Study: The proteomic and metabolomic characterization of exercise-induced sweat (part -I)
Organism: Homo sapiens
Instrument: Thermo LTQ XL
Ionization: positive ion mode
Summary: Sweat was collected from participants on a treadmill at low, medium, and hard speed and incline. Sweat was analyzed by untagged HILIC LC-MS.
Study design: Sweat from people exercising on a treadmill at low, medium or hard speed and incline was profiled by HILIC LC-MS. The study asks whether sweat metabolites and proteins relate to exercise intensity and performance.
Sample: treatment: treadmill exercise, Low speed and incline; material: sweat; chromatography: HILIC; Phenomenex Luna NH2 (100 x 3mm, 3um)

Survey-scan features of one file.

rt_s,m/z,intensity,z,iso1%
691,122.084,2.0e5,-,-
692,83.060,3.0e5,-,-
692,186.882,2.5e5,-,-
693,120.065,1.6e5,-,-
693,186.873,2.7e5,-,-
693,186.856,2.2e5,-,-
694,125.986,2.7e5,-,-
696,61.039,2.0e5,-,-
696,70.065,1.4e5,-,-
697,125.986,1.9e5,-,-
698,195.123,2.2e5,-,-
698,186.878,2.6e5,-,-
699,166.086,3.1e5,-,-
699,150.058,2.1e5,-,-
699,83.060,2.0e5,-,-
700,86.096,2.6e5,-,-
700,70.065,1.5e5,-,-
701,171.149,1.7e5,-,-
701,186.888,2.2e5,-,-
701,83.060,2.0e5,-,-
703,186.878,2.7e5,-,-
704,124.100,2.2e5,-,-
705,94.062,1.8e5,-,-
705,166.086,2.1e5,-,-
705,70.065,1.4e5,-,-
706,74.060,2.6e5,-,-
706,72.080,1.4e5,-,-
707,186.874,2.2e5,-,-
708,195.123,1.9e5,-,-
708,60.057,5.7e5,-,-
709,186.863,2.3e5,-,-
709,124.100,2.3e5,-,-
710,83.060,2.2e5,-,-
710,167.013,2.8e5,-,-
712,83.060,1.9e5,-,-
715,83.060,2.0e5,-,-
715,122.084,2.1e5,-,-
715,86.096,1.8e5,-,-
716,186.881,2.4e5,-,-
716,74.060,3.4e5,-,-
717,79.989,9.0e5,-,-
717,122.084,2.4e5,-,-
717,186.864,2.4e5,-,-
720,186.867,2.2e5,-,-
721,86.096,2.0e5,-,-
723,86.096,2.0e5,-,-
724,116.070,8.2e5,-,-
724,83.060,1.8e5,-,-
724,186.873,2.4e5,-,-
725,86.096,2.4e5,-,-
725,150.058,1.9e5,-,-
726,166.086,3.5e5,-,-
726,70.065,1.7e5,-,-
728,150.058,2.0e5,-,-
731,195.123,2.7e5,-,-
731,139.119,2.1e5,-,-
732,186.879,2.5e5,-,-
733,195.122,2.0e5,-,-
733,186.883,2.0e5,-,-
734,186.866,2.1e5,-,-
739,70.065,2.0e5,-,-
741,86.096,2.0e5,-,-
744,86.096,1.8e5,-,-
744,186.877,2.3e5,-,-
746,76.039,1.6e5,-,-
747,70.065,2.0e5,-,-
750,86.096,1.8e5,-,-
750,186.873,2.7e5,-,-
750,73.076,1.5e5,-,-
752,74.060,3.1e5,-,-
753,186.860,2.2e5,-,-
755,186.868,2.2e5,-,-
757,72.081,1.7e5,-,-
757,86.096,1.7e5,-,-
759,186.862,2.0e5,-,-
759,70.065,1.9e5,-,-
759,79.989,1.8e5,-,-
759,75.100,1.6e5,-,-
761,79.990,2.0e5,-,-
762,186.872,2.3e5,-,-
762,70.065,1.8e5,-,-
762,87.091,1.6e5,-,-
762,86.096,1.6e5,-,-
764,70.065,1.6e5,-,-
764,186.878,1.9e5,-,-
764,105.042,1.6e5,-,-
765,90.091,1.8e5,-,-
766,186.883,2.2e5,-,-
766,75.099,1.9e5,-,-
766,186.847,1.6e5,-,-
770,86.096,1.9e5,-,-
770,186.859,1.9e5,-,-
771,87.091,1.9e5,-,-
771,90.091,1.6e5,-,-
772,70.065,1.8e5,-,-
774,79.989,1.9e5,-,-
774,72.080,1.5e5,-,-
775,86.096,2.0e5,-,-
777,84.080,1.4e5,-,-
777,73.076,1.5e5,-,-
778,90.091,2.1e5,-,-
778,87.091,1.9e5,-,-
779,72.081,1.5e5,-,-
779,86.096,1.7e5,-,-
781,90.091,1.5e5,-,-
782,70.065,1.6e5,-,-
783,186.869,2.2e5,-,-
783,79.990,1.6e5,-,-
785,72.080,1.5e5,-,-
785,83.060,1.6e5,-,-
786,186.880,1.9e5,-,-
786,90.091,2.0e5,-,-
786,79.990,1.4e5,-,-
787,75.100,1.8e5,-,-
788,195.122,3.3e5,-,-
789,83.060,2.0e5,-,-
790,90.091,1.7e5,-,-
790,186.886,1.8e5,-,-
790,75.099,1.7e5,-,-
792,86.096,1.8e5,-,-
792,124.086,1.8e5,-,-
794,186.885,1.9e5,-,-
794,83.060,1.6e5,-,-
795,186.853,1.6e5,-,-
795,73.076,1.6e5,-,-
796,75.100,1.5e5,-,-
796,79.989,1.4e5,-,-
796,124.086,1.8e5,-,-
798,84.080,1.5e5,-,-
798,90.091,1.7e5,-,-
803,124.086,1.9e5,-,-
803,186.871,2.2e5,-,-
803,90.091,1.8e5,-,-
806,186.877,2.3e5,-,-
807,86.096,1.7e5,-,-
807,186.888,1.6e5,-,-
807,87.092,1.6e5,-,-
808,186.865,1.9e5,-,-
810,90.055,1.9e5,-,-
810,79.989,1.5e5,-,-
812,84.081,1.6e5,-,-
813,70.065,2.4e5,-,-
816,75.100,1.5e5,-,-
817,186.875,1.9e5,-,-
818,124.086,1.8e5,-,-
818,90.091,1.7e5,-,-
818,87.092,1.7e5,-,-
819,186.866,1.8e5,-,-
819,86.096,1.9e5,-,-
821,186.874,1.6e5,-,-
822,90.055,1.4e5,-,-
824,86.096,1.4e5,-,-
826,86.096,1.5e5,-,-
827,87.091,1.5e5,-,-
829,79.989,1.9e5,-,-
829,70.065,1.6e5,-,-
829,75.099,1.4e5,-,-
829,90.091,1.4e5,-,-
830,90.055,1.4e5,-,-
831,186.866,1.6e5,-,-
833,124.086,1.9e5,-,-
833,86.096,1.5e5,-,-
842,79.989,2.2e5,-,-
842,75.100,1.6e5,-,-
842,217.104,1.6e5,-,-
842,90.091,1.5e5,-,-
846,105.042,1.4e5,-,-
846,83.060,1.4e5,-,-
846,86.096,1.5e5,-,-
849,79.989,2.0e5,-,-
850,75.100,1.6e5,-,-
856,186.877,1.6e5,-,-
862,217.104,1.9e5,-,-
863,83.060,1.4e5,-,-
863,186.883,1.6e5,-,-
864,75.099,1.4e5,-,-
865,186.877,1.6e5,-,-
866,217.104,1.9e5,-,-
869,217.106,1.6e5,-,-
876,217.104,1.6e5,-,-
881,217.104,1.6e5,-,-
884,116.070,1.8e5,-,-
884,217.104,2.3e5,-,-
889,186.887,1.5e5,-,-
890,86.096,1.4e5,-,-
893,186.880,1.7e5,-,-
893,186.870,1.4e5,-,-
893,72.081,1.5e5,-,-
895,217.104,1.8e5,-,-
898,217.104,1.6e5,-,-
899,83.060,2.2e5,-,-
903,105.042,1.9e5,-,-
905,217.104,2.6e5,-,-
908,83.060,1.7e5,-,-
911,217.104,1.5e5,-,-
917,90.055,1.9e5,-,-
919,217.104,3.1e5,-,-
921,124.086,1.9e5,-,-
921,186.877,1.4e5,-,-
922,86.096,1.5e5,-,-
926,186.869,1.7e5,-,-
930,116.070,1.8e5,-,-
935,217.104,2.9e5,-,-
936,83.060,1.6e5,-,-
941,124.086,1.7e5,-,-
943,186.872,1.6e5,-,-
944,195.122,1.7e5,-,-
944,217.104,1.6e5,-,-
947,195.122,1.4e5,-,-
953,83.060,1.4e5,-,-
956,74.060,1.9e5,-,-
958,195.122,1.7e5,-,-
960,124.087,1.6e5,-,-
963,195.122,1.9e5,-,-
963,217.105,1.9e5,-,-
968,74.060,1.8e5,-,-
968,217.105,1.5e5,-,-
971,86.096,1.4e5,-,-
973,116.070,1.9e5,-,-
973,124.087,1.8e5,-,-
975,186.872,1.4e5,-,-
978,186.870,1.6e5,-,-
978,124.086,1.6e5,-,-
979,217.104,1.7e5,-,-
979,195.123,1.6e5,-,-
980,186.875,1.6e5,-,-
984,86.096,1.4e5,-,-
985,124.086,1.5e5,-,-
988,195.122,1.5e5,-,-
989,116.070,1.9e5,-,-
990,186.874,1.6e5,-,-
990,124.086,1.5e5,-,-
992,217.105,1.6e5,-,-
993,124.087,1.6e5,-,-
998,186.863,1.4e5,-,-
1002,195.122,1.7e5,-,-
1004,186.874,1.5e5,-,-
1005,116.070,1.6e5,-,-
1008,74.060,1.8e5,-,-
1010,186.865,1.8e5,-,-
1012,217.105,1.8e5,-,-
1016,217.105,1.5e5,-,-
1018,124.086,1.5e5,-,-
1021,186.873,1.5e5,-,-
1022,116.070,1.9e5,-,-
1024,217.105,2.3e5,-,-
1027,186.876,1.7e5,-,-
1028,195.122,1.4e5,-,-
1030,90.055,1.6e5,-,-
1032,83.060,1.4e5,-,-
1032,186.863,1.6e5,-,-
1033,124.086,1.6e5,-,-
1035,217.104,2.1e5,-,-
1039,195.123,1.4e5,-,-
1047,217.105,1.6e5,-,-
1050,186.881,1.6e5,-,-
1053,195.122,1.6e5,-,-
1053,90.055,1.5e5,-,-
1054,186.883,1.4e5,-,-
1056,116.070,2.2e5,-,-
1056,186.881,1.4e5,-,-
1058,74.060,1.7e5,-,-
1059,90.055,1.5e5,-,-
1062,195.122,1.7e5,-,-
1063,124.087,1.6e5,-,-
1063,74.060,1.4e5,-,-
1068,124.087,1.7e5,-,-
1068,195.123,1.4e5,-,-
1074,83.060,1.4e5,-,-
1075,186.888,1.5e5,-,-
1076,217.105,2.2e5,-,-
1076,90.055,1.5e5,-,-
1081,217.105,1.5e5,-,-
1081,124.086,1.5e5,-,-
1083,217.105,1.4e5,-,-
1083,186.871,1.7e5,-,-
1085,195.122,1.6e5,-,-
1091,124.087,1.6e5,-,-
1091,186.885,1.5e5,-,-
1094,74.060,1.8e5,-,-
1095,124.087,1.4e5,-,-
1098,124.086,1.6e5,-,-
1100,186.888,1.4e5,-,-
1104,195.122,1.6e5,-,-
1106,195.122,1.5e5,-,-
1107,186.866,1.4e5,-,-
1108,74.060,1.5e5,-,-
1115,90.055,1.5e5,-,-
1116,195.122,1.4e5,-,-
1122,186.876,1.5e5,-,-
1125,124.087,1.4e5,-,-
1126,90.055,1.6e5,-,-
1131,186.871,1.7e5,-,-
1132,87.091,1.4e5,-,-
1136,217.104,1.5e5,-,-
1137,74.060,1.5e5,-,-
1138,195.122,1.4e5,-,-
1146,217.104,1.5e5,-,-
1148,195.122,1.4e5,-,-
1152,90.055,1.7e5,-,-
1153,124.087,1.6e5,-,-
1153,74.060,1.6e5,-,-
1156,186.876,1.5e5,-,-
1164,195.122,1.4e5,-,-
1168,195.122,1.5e5,-,-
1168,186.874,1.4e5,-,-
1173,217.103,1.6e5,-,-
1175,90.055,1.4e5,-,-
1176,87.091,1.6e5,-,-
1176,217.104,2.0e5,-,-
1178,90.055,1.5e5,-,-
1178,87.091,1.4e5,-,-
1179,186.869,1.6e5,-,-
1184,186.865,1.4e5,-,-
1186,217.104,1.6e5,-,-
1187,74.060,1.9e5,-,-
1188,87.091,1.4e5,-,-
1191,186.887,1.5e5,-,-
1195,217.105,1.7e5,-,-
1196,124.087,1.5e5,-,-
1202,74.060,1.7e5,-,-
1204,124.087,1.4e5,-,-
1206,195.122,1.5e5,-,-
1207,124.086,1.4e5,-,-
1213,186.878,1.5e5,-,-
1216,124.087,1.4e5,-,-
1220,186.867,1.8e5,-,-
1225,74.060,1.4e5,-,-
1226,186.874,1.5e5,-,-
1232,186.872,1.6e5,-,-
1233,186.868,1.7e5,-,-
1233,74.060,1.5e5,-,-
1234,124.086,1.8e5,-,-
1234,195.122,1.5e5,-,-
1234,87.091,1.5e5,-,-
1236,116.070,2.1e5,-,-
1236,217.104,1.8e5,-,-
1239,186.880,1.4e5,-,-
1241,195.123,1.5e5,-,-
1243,186.873,1.5e5,-,-
1249,217.104,1.4e5,-,-
1253,186.870,1.5e5,-,-
1255,217.104,1.5e5,-,-
1255,195.122,1.4e5,-,-
1259,217.104,1.9e5,-,-
1261,186.878,1.5e5,-,-
1263,124.087,1.9e5,-,-
1263,186.881,1.4e5,-,-
1265,74.060,1.8e5,-,-
1269,217.106,1.8e5,-,-
1269,116.070,1.8e5,-,-
1272,217.105,1.6e5,-,-
1274,186.873,1.5e5,-,-
1277,195.122,1.4e5,-,-
1278,217.104,1.7e5,-,-
1281,186.874,2.0e5,-,-
1285,186.866,1.5e5,-,-
1288,186.875,1.5e5,-,-
